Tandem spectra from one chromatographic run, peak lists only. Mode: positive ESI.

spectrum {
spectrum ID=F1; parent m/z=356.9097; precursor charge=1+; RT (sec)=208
M/Z	relative abundance
90.977	100
116.837	1
118.123	1
183.135	1
191.926	1
196.858	1
220.935	84
238.946	1
249.261	2
288.890	2
288.922	41
303.701	2
313.677	3
313.709	2
}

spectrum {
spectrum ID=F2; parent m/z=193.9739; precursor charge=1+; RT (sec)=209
M/Z	relative abundance
82.934	3
87.092	5
98.060	2
107.960	2
108.961	11
111.080	2
111.969	24
119.963	2
120.081	2
129.979	12
130.017	6
133.116	2
135.044	13
141.970	11
142.978	6
148.076	2
151.012	11
152.070	2
152.949	6
153.027	81
153.091	3
156.957	4
166.086	2
169.022	19
170.959	8
170.973	18
171.038	100
181.034	8
}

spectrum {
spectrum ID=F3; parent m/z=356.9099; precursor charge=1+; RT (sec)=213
M/Z	relative abundance
90.977	100
124.143	1
220.935	78
269.137	2
287.081	1
287.884	2
288.922	42
313.705	2
341.030	1
}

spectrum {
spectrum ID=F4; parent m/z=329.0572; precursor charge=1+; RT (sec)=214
M/Z	relative abundance
91.055	14
208.883	5
224.093	2
226.894	4
236.878	2
246.009	2
254.889	2
264.019	1
264.873	10
282.883	5
286.015	2
288.031	77
304.025	4
306.041	100
313.694	1
329.057	8
}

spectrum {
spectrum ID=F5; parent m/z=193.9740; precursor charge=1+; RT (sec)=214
M/Z	relative abundance
82.934	5
87.092	4
98.061	2
102.023	3
107.960	3
108.962	15
111.969	37
125.964	2
125.981	2
129.979	16
130.017	7
135.044	18
141.971	14
142.978	5
149.060	4
151.012	10
151.996	3
152.949	9
153.027	87
154.011	3
156.958	4
166.087	3
169.022	23
170.959	9
170.973	26
171.038	100
176.071	3
181.034	8
}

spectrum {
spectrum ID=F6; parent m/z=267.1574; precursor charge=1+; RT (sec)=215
M/Z	relative abundance
84.120	2
87.122	1
90.978	3
141.959	2
151.074	5
181.084	2
185.134	2
209.079	3
209.115	18
226.109	10
249.147	8
267.158	100
}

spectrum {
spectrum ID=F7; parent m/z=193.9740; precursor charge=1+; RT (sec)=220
M/Z	relative abundance
82.934	6
87.092	5
98.061	2
108.961	14
111.891	2
111.969	33
126.115	3
129.979	12
130.017	8
135.044	15
135.928	2
141.971	10
142.978	5
149.060	2
149.072	3
151.012	10
152.070	3
152.949	7
152.962	2
153.027	80
153.053	3
155.974	2
169.022	21
170.958	9
170.973	20
171.038	100
179.017	2
181.033	8
}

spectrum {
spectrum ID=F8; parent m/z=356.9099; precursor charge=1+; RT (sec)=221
M/Z	relative abundance
90.977	100
220.935	84
288.922	38
288.953	3
313.688	2
}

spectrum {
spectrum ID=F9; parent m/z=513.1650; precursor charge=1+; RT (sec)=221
M/Z	relative abundance
84.960	5
98.976	34
110.976	9
116.986	12
128.986	11
144.981	11
146.997	6
158.997	12
161.012	4
170.997	10
177.007	7
201.007	10
219.018	100
237.028	89
261.117	9
279.126	7
287.096	13
305.106	48
313.693	4
323.116	41
329.104	5
341.126	8
347.119	6
365.125	4
449.148	30
467.159	100
485.170	54
513.164	35
}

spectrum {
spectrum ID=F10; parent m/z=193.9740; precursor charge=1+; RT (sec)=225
M/Z	relative abundance
82.934	3
87.092	5
88.953	2
98.061	3
107.960	4
108.961	15
111.969	30
112.985	1
118.955	2
125.965	2
129.979	14
130.017	8
135.045	12
141.971	10
142.978	9
151.012	13
151.996	3
152.949	8
153.027	88
155.976	2
156.958	2
166.086	3
169.022	21
170.959	9
170.973	17
171.038	100
176.071	2
181.034	7
}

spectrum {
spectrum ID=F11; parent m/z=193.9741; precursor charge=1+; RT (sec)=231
M/Z	relative abundance
82.934	4
87.093	6
98.061	3
107.960	4
108.962	15
111.969	30
118.954	3
129.979	10
130.018	8
135.044	15
136.996	2
141.971	10
142.979	6
147.957	2
148.112	2
151.012	14
152.949	6
153.027	82
155.007	3
156.958	2
166.086	3
167.007	2
169.022	20
170.959	10
170.974	21
171.038	100
176.145	2
181.033	10
}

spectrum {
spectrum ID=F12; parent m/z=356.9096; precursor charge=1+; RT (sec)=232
M/Z	relative abundance
90.977	100
100.086	1
147.174	1
220.935	87
288.922	41
313.684	3
}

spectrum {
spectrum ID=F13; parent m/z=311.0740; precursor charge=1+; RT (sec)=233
M/Z	relative abundance
90.977	3
123.042	2
156.012	1
181.084	1
181.164	1
217.882	1
237.111	3
246.906	4
253.140	1
264.917	3
311.074	100
}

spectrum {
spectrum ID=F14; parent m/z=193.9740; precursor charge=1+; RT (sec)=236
M/Z	relative abundance
82.934	3
87.092	6
98.060	3
107.960	3
108.962	12
111.969	36
118.955	2
129.979	15
130.017	7
135.044	15
136.996	2
141.970	9
142.978	8
149.059	2
151.012	12
152.071	2
152.948	7
152.995	2
153.027	92
155.975	2
166.086	2
169.022	23
170.959	9
170.973	20
171.038	100
176.071	2
179.018	2
181.034	9
}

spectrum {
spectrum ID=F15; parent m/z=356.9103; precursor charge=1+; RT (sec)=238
M/Z	relative abundance
90.977	100
108.999	1
158.964	1
220.935	87
242.917	1
288.922	39
311.024	1
313.674	2
332.684	1
}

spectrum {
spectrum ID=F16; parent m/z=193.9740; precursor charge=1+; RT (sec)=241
M/Z	relative abundance
82.934	4
87.092	7
88.954	2
98.060	2
107.050	2
107.960	2
108.961	14
111.969	33
129.979	13
130.017	8
135.044	15
141.971	10
142.979	6
147.032	2
147.957	2
149.060	2
151.012	12
151.995	2
152.948	9
153.027	90
156.959	2
169.022	16
170.959	9
170.974	18
171.038	100
179.018	3
179.988	2
181.034	7
}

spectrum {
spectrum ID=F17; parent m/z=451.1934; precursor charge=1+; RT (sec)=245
M/Z	relative abundance
90.071	2
90.977	9
91.064	3
142.030	2
185.043	3
185.131	3
203.053	15
227.142	4
234.061	3
249.835	3
271.132	7
289.140	15
397.386	3
451.195	100
}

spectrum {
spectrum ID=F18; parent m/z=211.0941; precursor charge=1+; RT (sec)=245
M/Z	relative abundance
80.948	8
81.071	3
86.097	6
87.956	3
91.001	2
93.070	4
95.086	4
107.086	5
109.101	3
123.080	3
123.116	3
133.102	3
147.117	3
151.075	3
151.112	5
165.090	4
175.112	3
193.085	4
193.123	4
202.951	2
211.094	100
}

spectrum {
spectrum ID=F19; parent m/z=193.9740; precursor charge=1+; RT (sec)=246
M/Z	relative abundance
77.963	2
82.934	7
87.092	7
98.061	3
107.050	2
107.960	5
108.962	15
111.969	36
129.979	12
130.017	7
135.044	18
141.971	11
142.979	6
151.012	8
152.948	8
153.028	85
156.958	2
169.022	21
170.958	9
170.973	19
171.038	100
176.143	3
181.033	7
}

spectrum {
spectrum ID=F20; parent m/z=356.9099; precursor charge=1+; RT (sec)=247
M/Z	relative abundance
75.927	1
90.977	100
209.080	1
220.935	89
281.776	1
288.922	41
288.953	2
313.669	2
}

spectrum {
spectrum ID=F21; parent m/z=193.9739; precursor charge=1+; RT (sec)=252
M/Z	relative abundance
82.934	5
87.092	4
89.906	2
107.960	3
108.045	2
108.961	16
111.969	32
120.081	2
125.963	2
129.979	17
130.017	7
135.044	19
136.995	2
141.971	14
142.978	6
151.011	11
152.947	9
153.027	90
153.091	2
162.062	2
166.086	2
169.022	17
170.958	12
170.973	20
171.038	100
179.018	4
181.034	7
}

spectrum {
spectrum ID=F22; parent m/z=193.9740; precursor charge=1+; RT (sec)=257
M/Z	relative abundance
82.934	5
87.092	5
98.060	3
107.960	4
108.962	12
111.969	37
112.007	2
116.998	2
118.955	2
129.979	15
130.017	9
135.044	16
136.997	2
141.971	12
142.979	5
148.027	2
151.012	15
152.948	13
153.027	88
156.957	3
166.087	2
169.022	21
170.958	13
170.973	20
171.038	100
179.017	2
181.034	7
191.961	2
}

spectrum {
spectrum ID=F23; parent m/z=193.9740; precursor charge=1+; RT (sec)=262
M/Z	relative abundance
82.934	3
87.092	7
98.060	4
101.952	2
102.022	2
107.960	3
108.961	16
111.969	39
124.956	2
129.020	2
129.979	17
130.017	8
135.044	15
141.970	11
142.978	9
148.076	2
151.012	12
151.996	2
152.948	7
152.962	2
153.027	92
156.958	3
163.845	2
169.022	23
170.959	11
170.973	22
171.038	100
181.033	9
}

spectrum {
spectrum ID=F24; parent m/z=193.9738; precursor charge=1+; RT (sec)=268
M/Z	relative abundance
82.934	6
87.092	6
98.061	3
107.960	3
108.961	15
111.969	42
118.955	2
124.979	2
126.054	2
129.979	16
130.017	10
135.044	18
136.996	2
141.971	10
142.978	8
147.957	3
151.011	14
152.949	10
153.027	100
154.025	2
166.086	4
169.023	24
170.958	13
170.973	17
171.038	100
181.034	7
}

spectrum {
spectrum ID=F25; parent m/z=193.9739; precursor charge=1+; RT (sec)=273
M/Z	relative abundance
82.934	4
87.092	5
98.061	4
107.049	2
107.960	4
108.961	14
111.969	39
129.979	13
130.017	8
135.044	17
136.075	2
141.970	12
142.978	6
147.956	2
148.028	2
151.012	14
152.948	12
153.027	79
154.024	2
155.006	2
155.975	2
166.086	3
169.022	18
170.958	9
170.973	18
171.038	100
179.018	2
181.034	7
}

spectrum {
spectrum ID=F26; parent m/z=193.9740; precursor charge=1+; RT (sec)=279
M/Z	relative abundance
82.934	4
87.092	8
107.960	4
108.961	15
111.969	34
129.979	16
130.017	10
135.044	17
141.971	11
142.978	9
148.076	2
151.012	10
151.996	2
152.948	9
153.027	89
155.975	3
156.957	2
166.086	3
169.022	20
170.959	10
170.973	16
171.038	100
179.017	3
181.033	8
}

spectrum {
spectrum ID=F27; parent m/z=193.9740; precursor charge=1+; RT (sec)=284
M/Z	relative abundance
82.934	4
86.076	2
87.092	5
98.061	4
107.960	2
108.962	13
111.969	33
114.924	2
118.955	2
129.979	14
130.017	8
135.044	17
141.971	8
142.978	8
151.012	14
152.947	10
153.027	76
155.007	3
156.958	2
162.062	3
166.086	2
167.008	2
169.022	19
170.959	11
170.974	19
171.038	100
179.018	3
181.034	7
}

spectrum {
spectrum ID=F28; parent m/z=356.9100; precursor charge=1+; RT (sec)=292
M/Z	relative abundance
89.060	2
90.977	100
101.907	1
108.925	1
145.851	1
220.935	88
239.231	1
287.887	1
288.890	2
288.922	38
}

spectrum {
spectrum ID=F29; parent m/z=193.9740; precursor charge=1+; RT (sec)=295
M/Z	relative abundance
82.934	4
87.092	5
98.061	3
102.022	3
106.066	3
107.960	4
108.961	11
111.969	40
125.964	2
129.979	16
130.017	11
134.060	6
134.105	2
135.044	20
141.971	12
142.978	6
148.028	3
151.012	14
152.071	3
152.947	13
153.027	97
155.007	2
166.086	2
169.022	23
170.958	13
170.973	18
171.038	100
181.034	7
}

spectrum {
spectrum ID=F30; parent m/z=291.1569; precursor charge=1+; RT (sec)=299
M/Z	relative abundance
90.977	5
99.045	13
145.048	1
159.065	26
163.073	3
213.211	1
226.923	3
291.157	100
}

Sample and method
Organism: Mus musculus
MS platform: Q Exactive
Preparation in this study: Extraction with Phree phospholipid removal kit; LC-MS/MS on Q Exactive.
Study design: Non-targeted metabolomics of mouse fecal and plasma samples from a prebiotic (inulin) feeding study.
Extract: Phree phospholipid removal kit
Treatment: inulin prebiotic
Project: Plasma and Fecal Samples
Accession: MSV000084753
